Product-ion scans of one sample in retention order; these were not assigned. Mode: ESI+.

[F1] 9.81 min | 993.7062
vs (above 70% of base peak):
195.0371
s (30-70%):
647.5049 648.5045
m (10-30%):
976.7330
w (below 10%):
116.9678 337.2757 646.4850 672.5231 674.5156 696.4882

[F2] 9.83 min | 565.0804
vs (above 70% of base peak):
371.0541
m (10-30%):
195.0358 329.0070
w (below 10%):
310.9967 565.0839

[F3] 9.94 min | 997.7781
vs (above 70% of base peak):
429.3732
s (30-70%):
195.0364
m (10-30%):
196.0392
w (below 10%):
116.9677 445.3695 824.6815

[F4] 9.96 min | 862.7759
vs (above 70% of base peak):
551.5025
m (10-30%):
549.4844 575.5023 577.5168 845.7172
w (below 10%):
589.4797

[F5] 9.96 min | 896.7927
vs (above 70% of base peak):
599.4955 879.7323
s (30-70%):
574.4861 575.4907 598.4912 600.5052 601.5079
m (10-30%):
597.4826 624.4994 625.5098

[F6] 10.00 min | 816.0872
vs (above 70% of base peak):
184.0735
s (30-70%):
516.5112
m (10-30%):
250.2504 577.5218 622.0403 758.5706 798.7596
w (below 10%):
428.0131 545.4561 549.4955

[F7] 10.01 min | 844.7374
vs (above 70% of base peak):
547.4663 573.4818 599.4977 827.7043
s (30-70%):
545.4528 549.4838 571.4678 844.7285
m (10-30%):
575.4978 601.5139

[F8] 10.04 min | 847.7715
vs (above 70% of base peak):
549.4784 550.4846 574.4860 575.4937 576.4972 830.7194
s (30-70%):
548.4720 551.4933 573.4792 602.5118

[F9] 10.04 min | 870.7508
vs (above 70% of base peak):
573.4825 599.4979 853.7206
s (30-70%):
571.4686 575.4984 870.7456
m (10-30%):
263.2375 597.4848 601.5118 835.7141

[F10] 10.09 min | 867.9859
vs (above 70% of base peak):
523.4714
m (10-30%):
563.7944 564.8017 579.5195 580.5275 595.4678 611.8748 623.4949 851.7085
w (below 10%):
578.5245

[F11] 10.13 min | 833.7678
vs (above 70% of base peak):
536.4739 562.4901 574.4891
s (30-70%):
535.4716 548.4722 560.4723 561.4857 573.4830 576.5051 816.7113

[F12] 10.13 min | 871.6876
vs (above 70% of base peak):
574.4883 576.5035 598.4890 854.7266
s (30-70%):
550.4900 573.4856 575.5005 597.4852 600.5035
m (10-30%):
572.4743

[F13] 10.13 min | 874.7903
vs (above 70% of base peak):
576.4959 577.5092 857.7347
s (30-70%):
574.4906 575.4949 578.5112 600.5009 601.5062
m (10-30%):
579.5186 599.4941

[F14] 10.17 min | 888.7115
vs (above 70% of base peak):
59.0633 871.7307
m (10-30%):
577.5212 888.7029
w (below 10%):
60.0657 575.5015 589.4951 615.4883 885.9181

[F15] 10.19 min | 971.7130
vs (above 70% of base peak):
195.0369 624.5058 626.5197
s (30-70%):
623.5060 625.5193 954.7558 971.7088
m (10-30%):
650.5205 697.5172 698.5281

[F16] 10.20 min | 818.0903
vs (above 70% of base peak):
518.5201 518.5377 545.4828 575.4883
s (30-70%):
184.0755 519.4379 520.5415 521.4461 547.4778
m (10-30%):
800.7990

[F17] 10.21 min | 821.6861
vs (above 70% of base peak):
524.4733 548.4731 550.4884 576.5045
s (30-70%):
521.4560 522.4584 523.4706 547.4706 549.4852 575.5016

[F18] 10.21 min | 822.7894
vs (above 70% of base peak):
548.4742 549.4793 577.5096
s (30-70%):
522.4594 523.4658 524.4747 525.4780 550.4901 551.4940 576.5068

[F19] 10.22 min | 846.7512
vs (above 70% of base peak):
549.4821 573.4821 575.4971
s (30-70%):
547.4669 601.5140 829.7220 846.7452
m (10-30%):
263.2374 811.7136
w (below 10%):
577.5124

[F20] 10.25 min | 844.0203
vs (above 70% of base peak):
544.5428 546.4551
s (30-70%):
233.1806 544.5186 545.4554 547.4778 549.5039 573.4792 826.8065 827.6946

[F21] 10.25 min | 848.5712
vs (above 70% of base peak):
550.4898 551.4929 574.4900 575.4939 576.5049 577.5084
s (30-70%):
548.4748 549.4830
m (10-30%):
573.4871 831.7334

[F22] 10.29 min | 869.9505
vs (above 70% of base peak):
535.4848 549.4941
s (30-70%):
523.4681 537.4858 573.4688 598.4853 598.6144 852.6804
m (10-30%):
597.4984 811.6633

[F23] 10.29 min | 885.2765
vs (above 70% of base peak):
563.5011 866.8293 877.7155
s (30-70%):
564.5047 580.8239 867.8374 885.2846
m (10-30%):
575.5067 625.5179 868.7444

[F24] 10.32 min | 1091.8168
vs (above 70% of base peak):
237.0831
m (10-30%):
195.0362 1091.8042
w (below 10%):
927.7362 1074.7219

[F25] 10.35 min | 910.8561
vs (above 70% of base peak):
589.5180 892.8423
s (30-70%):
563.5007 828.7075 893.7525
m (10-30%):
611.5007 612.6063 623.4988 625.5168 630.6164

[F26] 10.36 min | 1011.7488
vs (above 70% of base peak):
853.7199
s (30-70%):
195.0350 929.7492
m (10-30%):
953.7513
w (below 10%):
849.7522 849.7802

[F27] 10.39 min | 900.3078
vs (above 70% of base peak):
578.5211
s (30-70%):
577.5168 579.5256 600.5057 626.5197 882.7595
m (10-30%):
576.5034 601.5126 627.5258 883.7639

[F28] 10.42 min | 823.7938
vs (above 70% of base peak):
550.4894
s (30-70%):
523.4716 524.4753 549.4865 552.5052 578.5212
m (10-30%):
551.5015 577.5184
w (below 10%):
806.7282

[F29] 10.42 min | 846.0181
vs (above 70% of base peak):
547.4655 827.7031
s (30-70%):
549.4787 549.5035 573.4767 574.4695 575.4926 787.5846
m (10-30%):
573.5040 827.7457

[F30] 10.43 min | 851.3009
vs (above 70% of base peak):
577.5088
s (30-70%):
550.4888 551.4937 552.5027 576.5055 578.5156 579.5229
m (10-30%):
549.4841 553.5092 575.5002

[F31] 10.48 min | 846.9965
vs (above 70% of base peak):
549.4843 573.4834 575.4989
s (30-70%):
547.4704
m (10-30%):
551.5018 601.5164 829.7257
w (below 10%):
577.5158

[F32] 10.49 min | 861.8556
vs (above 70% of base peak):
564.5040 576.5040 588.5041
s (30-70%):
562.4855 563.5002 575.4998 587.5002 590.5181 843.8315
m (10-30%):
561.4851

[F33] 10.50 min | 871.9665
vs (above 70% of base peak):
572.5813 575.5095
s (30-70%):
550.4908 574.4898 576.5032 599.5037 599.5217 600.5190 600.5931 854.8587

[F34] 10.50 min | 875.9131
vs (above 70% of base peak):
575.4990 576.5023 578.5173 601.5143 602.5181
s (30-70%):
577.5142 604.5330 858.7570
m (10-30%):
263.2381 603.5369

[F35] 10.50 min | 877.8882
vs (above 70% of base peak):
577.5097 578.5156 579.5245 603.5252 604.5285
s (30-70%):
576.5055 580.5282 602.5212
m (10-30%):
575.5006 860.7674

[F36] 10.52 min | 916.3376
vs (above 70% of base peak):
611.8774 612.8839 916.3342
s (30-70%):
613.8905
m (10-30%):
610.8728
w (below 10%):
614.8916

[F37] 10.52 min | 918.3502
vs (above 70% of base peak):
613.8891 918.3469
m (10-30%):
612.8848 614.8978
w (below 10%):
611.9098

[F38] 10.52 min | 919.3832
vs (above 70% of base peak):
614.8931
s (30-70%):
613.8896
w (below 10%):
612.8834 615.8973

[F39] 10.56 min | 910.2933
vs (above 70% of base peak):
910.2995
s (30-70%):
577.5131 599.5018 601.5138 603.5265 627.5280
m (10-30%):
551.4995 575.5085 605.5439 883.7441

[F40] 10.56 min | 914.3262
vs (above 70% of base peak):
914.3255
s (30-70%):
610.8686
m (10-30%):
601.5151 609.8616 611.8812 612.8815 615.5312 617.5483
w (below 10%):
592.5357 895.8570

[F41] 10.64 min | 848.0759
vs (above 70% of base peak):
575.5009
s (30-70%):
549.4841 550.4835 574.4887 576.5040 577.5223
m (10-30%):
548.4719 551.4987 573.5021 603.5294

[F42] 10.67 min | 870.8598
vs (above 70% of base peak):
870.8599
m (10-30%):
264.2702 614.6184
w (below 10%):
573.4839 575.5005 588.4993 597.4654 597.4957 599.4969 853.7216

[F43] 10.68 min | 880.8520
vs (above 70% of base peak):
579.5258 580.5283
s (30-70%):
578.5197 581.5311 605.5407 606.5441 607.5465
m (10-30%):
604.5336
w (below 10%):
577.5132 863.7851

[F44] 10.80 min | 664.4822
vs (above 70% of base peak):
369.3508
w (below 10%):
135.1183 161.1325 243.2126 496.2896 552.3369

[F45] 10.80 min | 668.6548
vs (above 70% of base peak):
370.3550 371.3589
s (30-70%):
369.3517

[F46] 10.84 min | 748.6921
vs (above 70% of base peak):
748.6908
s (30-70%):
100.1127
m (10-30%):
369.3527 370.3640 713.7170
w (below 10%):
184.0714 319.1967 320.2005 731.5064 731.7693

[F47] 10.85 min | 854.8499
vs (above 70% of base peak):
580.5375 581.5409
s (30-70%):
552.5063 553.5094
m (10-30%):
551.5015 579.5341

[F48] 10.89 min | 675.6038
vs (above 70% of base peak):
675.6014
s (30-70%):
369.3499
m (10-30%):
640.6240
w (below 10%):
195.0398 360.3553 387.3378 505.4768 616.2093 634.5598 640.6453

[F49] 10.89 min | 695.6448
vs (above 70% of base peak):
580.5348
s (30-70%):
370.3562 371.3605 695.6375
m (10-30%):
369.3557 372.3611

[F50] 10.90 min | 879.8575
vs (above 70% of base peak):
578.5182 580.5331 606.5492
s (30-70%):
577.5157 579.5305 605.5466
w (below 10%):
551.5026 552.5049 862.7884 876.9913

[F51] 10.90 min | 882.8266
vs (above 70% of base peak):
580.5269 581.5347 608.5603 609.5639
s (30-70%):
553.5071 578.5209 579.5295 582.5414 606.5523 607.5553

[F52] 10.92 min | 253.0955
vs (above 70% of base peak):
116.9685 195.0368
s (30-70%):
59.0634
w (below 10%):
134.9789

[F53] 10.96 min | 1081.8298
vs (above 70% of base peak):
1081.8372
s (30-70%):
195.0365
w (below 10%):
369.3522 370.3610 371.3607 1021.9318 1021.9614 1021.9832

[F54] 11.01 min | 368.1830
vs (above 70% of base peak):
307.9806
s (30-70%):
102.0912 205.8771 247.9481 351.2941
m (10-30%):
145.1033 195.0392 333.2593 333.2925 351.2088

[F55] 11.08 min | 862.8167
vs (above 70% of base peak):
589.5515
s (30-70%):
563.5338 565.5524
m (10-30%):
575.5017 577.5172 591.5668 845.7868
w (below 10%):
561.5231 603.5328

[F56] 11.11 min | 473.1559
vs (above 70% of base peak):
195.0358 237.0825
m (10-30%):
116.9679 279.0912 473.1561

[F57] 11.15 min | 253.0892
vs (above 70% of base peak):
116.9688 195.0365
s (30-70%):
59.0634
m (10-30%):
253.0893
w (below 10%):
134.9791

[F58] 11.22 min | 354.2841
vs (above 70% of base peak):
354.2843
s (30-70%):
103.0756
m (10-30%):
175.1320
w (below 10%):
59.0527 87.0457 119.0739 163.1322 195.0403 232.9778 293.9987

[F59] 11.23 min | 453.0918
vs (above 70% of base peak):
259.0652
s (30-70%):
453.0955
m (10-30%):
217.0182

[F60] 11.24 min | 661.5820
vs (above 70% of base peak):
661.5829
w (below 10%):
195.0330 293.2442 369.3517 467.4666 468.3794 542.0281 659.4858

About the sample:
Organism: Homo sapiens
Sample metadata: time: baseline before first ECT; clinical group: treatment-resistant depression; method: QTOF positive mode; material: blood plasma; treatment: electroconvulsive therapy
Title: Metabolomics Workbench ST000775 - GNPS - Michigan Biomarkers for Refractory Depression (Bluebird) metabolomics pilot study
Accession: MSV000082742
